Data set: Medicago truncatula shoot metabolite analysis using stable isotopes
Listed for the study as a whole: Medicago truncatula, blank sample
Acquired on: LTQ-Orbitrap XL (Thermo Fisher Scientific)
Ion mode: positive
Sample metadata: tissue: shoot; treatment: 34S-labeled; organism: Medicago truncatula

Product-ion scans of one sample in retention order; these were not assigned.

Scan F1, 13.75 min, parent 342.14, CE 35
180.08:100 181.17:4

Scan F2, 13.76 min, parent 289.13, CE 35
122.10:23 127.07:8 150.13:4 161.62:4 167.09:13 168.14:14 171.19:23 175.31:5 185.13:10 192.19:2 199.20:6 205.55:2 217.04:5 221.00:5 228.75:7 232.22:2 234.14:3 243.16:9 245.14:9 246.28:2 247.16:4 248.03:4 253.21:6 259.29:3 261.15:7 264.34:2 265.69:4 266.83:3 270.24:43 271.26:100 272.20:18 273.24:3 274.48:4 275.24:5 280.15:8 289.33:2

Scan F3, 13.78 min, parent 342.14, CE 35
180.14:100 181.14:3

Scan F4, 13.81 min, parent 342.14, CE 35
180.12:100 181.12:5 203.04:2 324.23:3 325.09:2

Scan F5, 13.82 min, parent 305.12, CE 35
127.12:2 143.09:100 149.32:3 182.08:2 185.08:14 187.10:2 192.21:2 208.15:3 215.38:2 221.10:3 224.47:3 234.10:4 240.26:4 245.28:3 247.43:2 255.09:2 258.03:2 259.14:11 260.42:5 261.14:7 262.21:4 263.47:2 264.20:7 267.43:3 275.29:4 276.60:5 281.78:3 282.82:3 287.10:34 288.03:7 289.21:4 290.02:3 291.11:4 296.23:10 297.25:4 305.21:3

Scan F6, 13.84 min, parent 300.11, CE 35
94.08:2 103.06:2 119.99:12 121.06:24 138.03:100 144.17:4 150.22:1 162.06:12 180.09:5 204.14:6 229.14:1 246.18:33 254.11:1 255.21:2 264.16:8 282.12:49 282.95:8 290.97:2

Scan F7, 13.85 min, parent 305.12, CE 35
113.09:12 124.09:11 140.14:8 141.13:11 142.22:11 143.09:100 144.05:47 149.06:7 156.05:42 175.21:6 185.12:29 204.18:15 242.67:6 244.18:7 247.31:11 257.22:7 258.05:10 259.45:11 260.28:8 261.29:10 262.67:14 264.10:15 265.08:7 266.72:7 269.16:9 273.28:6 276.32:11 280.88:10 284.19:6 285.13:14 286.19:57 287.19:52 288.19:22 289.21:12 294.74:7 297.24:13

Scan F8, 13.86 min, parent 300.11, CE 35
94.10:2 103.16:1 120.13:13 121.05:24 138.05:100 144.10:3 150.12:1 162.01:13 166.07:1 180.11:5 187.18:2 204.24:7 229.31:2 246.11:35 255.18:2 256.30:1 264.14:8 271.21:1 272.20:2 281.39:5 282.14:42 283.02:12

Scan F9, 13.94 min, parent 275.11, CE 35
95.08:6 126.13:8 154.16:7 161.24:9 185.12:28 187.14:7 194.05:6 196.24:43 197.22:15 200.99:8 202.91:10 205.23:9 211.15:7 212.72:7 214.93:23 215.98:11 225.41:6 229.09:33 230.19:13 231.19:16 233.01:18 234.08:11 235.46:7 239.18:8 245.01:21 246.33:17 247.35:21 251.91:9 255.23:8 256.45:24 257.17:100 258.15:21 259.21:16 260.30:20 261.38:16 265.79:47

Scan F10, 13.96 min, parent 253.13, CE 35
73.01:6 90.92:100 120.05:13 145.05:5 162.96:13 182.10:14 183.20:2 193.16:2 195.10:2 196.16:4 197.10:2 199.15:5 206.43:2 207.17:7 208.20:3 209.36:2 210.23:9 211.13:8 212.05:2 213.03:5 217.04:8 223.16:6 224.20:9 225.18:4 226.22:2 230.84:4 231.70:3 232.53:2 233.35:3 234.21:7 235.16:18 236.12:10 237.18:4 239.20:2 242.89:2 243.87:3

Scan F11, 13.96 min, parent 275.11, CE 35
129.12:9 152.04:6 157.09:5 160.07:6 161.05:6 171.07:5 175.24:7 177.13:8 185.14:18 193.63:5 196.19:51 197.24:26 201.35:8 215.07:10 216.18:6 217.07:7 229.00:24 231.23:12 232.40:9 233.17:15 234.14:13 239.12:14 243.51:6 245.03:9 247.05:7 248.21:5 252.04:7 256.54:18 257.21:100 258.26:16 259.34:12 260.29:20 261.29:10 265.67:10 266.55:14 269.43:9

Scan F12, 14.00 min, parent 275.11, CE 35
129.06:13 153.10:11 161.25:11 175.22:20 185.14:19 186.07:7 196.16:66 197.13:23 204.10:8 209.08:7 215.18:14 216.16:7 217.28:12 218.31:7 229.21:29 231.15:17 232.21:12 233.56:19 234.35:10 239.14:7 242.61:11 245.33:17 246.39:15 247.21:16 251.98:18 252.99:7 254.96:14 256.36:35 257.29:100 258.25:23 259.18:28 260.20:34 261.20:7 266.65:24 268.32:8 275.34:8

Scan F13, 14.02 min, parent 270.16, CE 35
91.12:3 102.09:4 154.12:3 156.11:3 180.17:4 186.31:3 196.20:4 197.34:2 198.28:2 200.04:3 208.23:2 210.23:3 211.06:3 214.33:6 215.34:3 217.10:2 223.99:11 225.04:3 226.23:9 227.24:9 228.20:9 229.07:11 234.19:3 239.12:3 240.15:3 241.08:14 242.30:38 248.15:3 251.36:6 252.44:86 253.12:100 254.26:9 255.21:20 256.16:5 261.04:13 270.33:21

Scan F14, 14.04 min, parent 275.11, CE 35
129.04:15 153.12:21 161.23:8 175.23:14 177.16:10 185.18:23 186.49:8 196.15:48 197.27:46 201.39:9 213.08:8 215.06:30 216.23:8 217.23:12 229.11:23 230.92:24 232.26:17 233.26:9 234.10:19 238.65:8 239.28:10 240.28:8 243.19:11 245.26:12 246.52:10 247.27:11 252.53:23 254.34:10 257.10:100 258.18:29 259.09:18 260.18:19 261.20:14 263.10:13 265.86:20 275.36:8

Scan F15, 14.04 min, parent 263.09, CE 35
174.06:48 217.18:19 244.50:1 245.92:100 254.27:1

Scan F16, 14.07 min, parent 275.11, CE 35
129.08:12 144.19:13 145.09:12 175.34:16 185.13:25 187.16:17 196.20:100 197.25:10 201.14:15 214.85:21 216.00:12 217.17:19 228.19:14 229.07:32 230.19:24 231.02:44 232.25:24 233.08:36 234.07:28 235.04:16 238.12:17 246.16:21 247.17:13 248.20:10 251.86:11 254.56:16 255.61:22 256.30:66 257.19:76 258.01:62 259.15:29 260.37:10 261.35:27 264.49:16 265.53:19 266.31:27

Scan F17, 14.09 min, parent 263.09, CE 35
174.07:45 217.09:20 219.08:1 233.04:2 235.21:1 245.95:100 248.32:2

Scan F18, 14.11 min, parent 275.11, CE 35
145.05:20 157.15:13 185.12:22 186.41:20 196.13:81 197.27:16 200.50:18 201.15:58 211.01:14 215.10:21 216.14:14 228.11:15 229.07:26 230.11:37 231.04:90 232.36:30 233.08:25 234.05:40 235.15:13 238.39:24 242.01:18 243.26:17 245.21:14 246.27:19 247.23:20 251.92:14 254.21:28 255.47:13 256.27:100 257.19:91 258.13:52 259.18:45 260.36:15 261.27:25 265.47:14 266.45:29

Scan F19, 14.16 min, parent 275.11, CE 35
131.06:11 145.10:32 152.09:10 157.14:20 163.00:12 173.10:7 175.03:8 177.18:10 185.10:12 186.66:34 189.05:8 196.24:47 197.18:22 215.03:32 216.06:9 217.16:10 229.24:22 230.94:100 232.23:8 233.01:18 234.13:14 242.93:10 245.27:8 246.43:15 247.18:23 248.64:7 253.97:12 256.46:23 257.15:85 258.24:29 259.02:13 260.34:15 261.20:11 266.01:14 266.64:11 275.36:15

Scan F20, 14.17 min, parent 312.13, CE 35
145.12:2 197.20:1 231.06:4 248.95:100 266.11:3 283.37:1 284.23:2 293.99:8 294.91:22 312.09:1

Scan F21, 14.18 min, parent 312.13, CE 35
145.12:1 197.25:1 231.08:5 247.67:1 248.97:100 266.05:2 270.76:1 277.16:1 284.26:1 293.36:2 294.67:25

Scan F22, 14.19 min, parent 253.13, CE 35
86.06:3 90.97:4 95.01:1 98.04:1 106.02:2 112.07:69 120.07:6 128.20:4 150.03:100 150.82:2 163.09:2 165.22:1 169.25:1 175.20:4 192.13:16 193.14:55 194.21:8 195.14:6 197.09:2 207.18:4 209.34:8 210.21:4 211.23:6 212.04:1 217.17:2 218.32:2 223.20:2 224.15:4 225.27:7 230.07:1 235.14:72 236.22:75 237.28:3 238.27:2 243.52:2 244.23:3

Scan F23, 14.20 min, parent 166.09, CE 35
120.04:100 123.97:6 125.03:3 138.17:1 145.28:3 148.11:3 149.04:19 153.72:1

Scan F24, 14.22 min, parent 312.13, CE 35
145.01:1 231.14:5 248.94:100 249.89:1 266.11:3 271.00:1 276.88:2 293.23:7 294.15:4 294.81:22

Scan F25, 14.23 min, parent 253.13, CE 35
85.09:1 86.12:3 91.01:4 94.95:2 98.14:1 112.10:58 120.09:3 128.17:6 150.08:100 162.84:4 175.19:5 181.24:1 182.19:2 192.11:13 193.11:48 194.16:10 195.21:4 197.26:2 199.03:1 207.19:2 208.59:3 209.21:9 210.13:4 211.16:4 212.13:1 217.09:2 219.20:1 223.45:3 224.36:3 225.21:4 235.16:53 236.12:69 237.38:1 239.29:1 243.96:2 244.69:3

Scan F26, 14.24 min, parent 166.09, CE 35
120.03:100 124.10:5 125.10:2 138.24:1 145.23:2 148.22:4 149.03:33 154.19:1

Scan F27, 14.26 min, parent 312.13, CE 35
144.99:1 231.08:5 248.97:100 265.99:2 277.00:1 283.59:1 284.31:1 293.12:2 294.65:31

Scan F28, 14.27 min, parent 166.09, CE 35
120.07:100 124.10:4 125.10:2 138.16:1 145.31:2 148.30:4 149.02:37

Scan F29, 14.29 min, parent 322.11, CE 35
125.13:2 143.12:12 250.74:5 268.91:4 276.19:2 286.34:2 286.99:12 303.49:3 304.91:100

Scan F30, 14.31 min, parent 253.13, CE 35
91.05:13 111.13:7 112.03:33 120.11:7 128.12:4 145.04:5 150.07:62 163.11:18 181.07:7 182.19:9 192.31:10 193.30:41 194.11:7 195.14:13 196.29:5 197.23:9 199.10:4 207.00:12 208.24:6 209.28:11 210.21:12 211.22:26 212.06:5 217.17:16 224.21:10 225.21:28 229.81:8 232.19:8 233.17:4 234.51:7 235.15:100 236.14:57 238.36:7 243.99:44 244.77:6 253.27:5

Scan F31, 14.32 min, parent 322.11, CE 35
124.94:3 142.96:12 250.75:5 268.89:4 275.13:1 276.17:3 277.30:1 286.94:14 303.19:3 304.31:14 304.95:100 305.94:5

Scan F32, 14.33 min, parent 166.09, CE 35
120.06:100 124.04:4 125.08:2 145.38:1 148.15:3 149.13:15 154.32:1

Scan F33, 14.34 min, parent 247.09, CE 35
124.03:96 158.01:100 160.22:2 201.09:56 203.18:1 204.02:1 219.20:2 229.14:10 229.97:22 237.92:2

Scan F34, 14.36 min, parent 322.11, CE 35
125.05:3 143.04:12 171.23:1 250.45:3 251.12:2 269.05:3 276.11:2 277.12:1 286.92:13 303.37:4 304.90:100 305.93:4 313.28:1

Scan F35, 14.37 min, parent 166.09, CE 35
120.05:100 124.10:3 125.00:1 144.86:1 148.19:1 149.09:7

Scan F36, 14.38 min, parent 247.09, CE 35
123.99:93 135.19:1 158.03:100 160.10:3 172.23:2 173.13:1 186.82:1 201.10:64 203.26:2 204.16:2 205.13:2 219.12:5 224.24:1 229.25:17 230.13:17 231.31:2 232.32:2 233.24:2 237.19:2 238.19:3

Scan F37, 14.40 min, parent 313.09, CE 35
185.20:1 201.15:1 203.09:100 267.24:1 268.29:1 295.14:5

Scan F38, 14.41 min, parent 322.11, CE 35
125.03:2 142.97:10 158.09:1 163.12:1 171.15:2 193.02:1 237.29:1 250.36:3 251.00:2 259.01:1 268.90:3 271.51:1 276.11:4 278.21:1 280.32:1 281.15:1 286.40:3 287.16:10 292.41:1 293.59:1 303.34:3 304.89:100 313.13:3

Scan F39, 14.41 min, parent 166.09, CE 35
120.01:100 124.07:3 124.99:1 135.67:1 145.42:1 148.08:2 149.11:6 156.64:2

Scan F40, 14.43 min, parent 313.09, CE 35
185.15:1 201.08:1 203.04:100 295.12:3 296.24:1
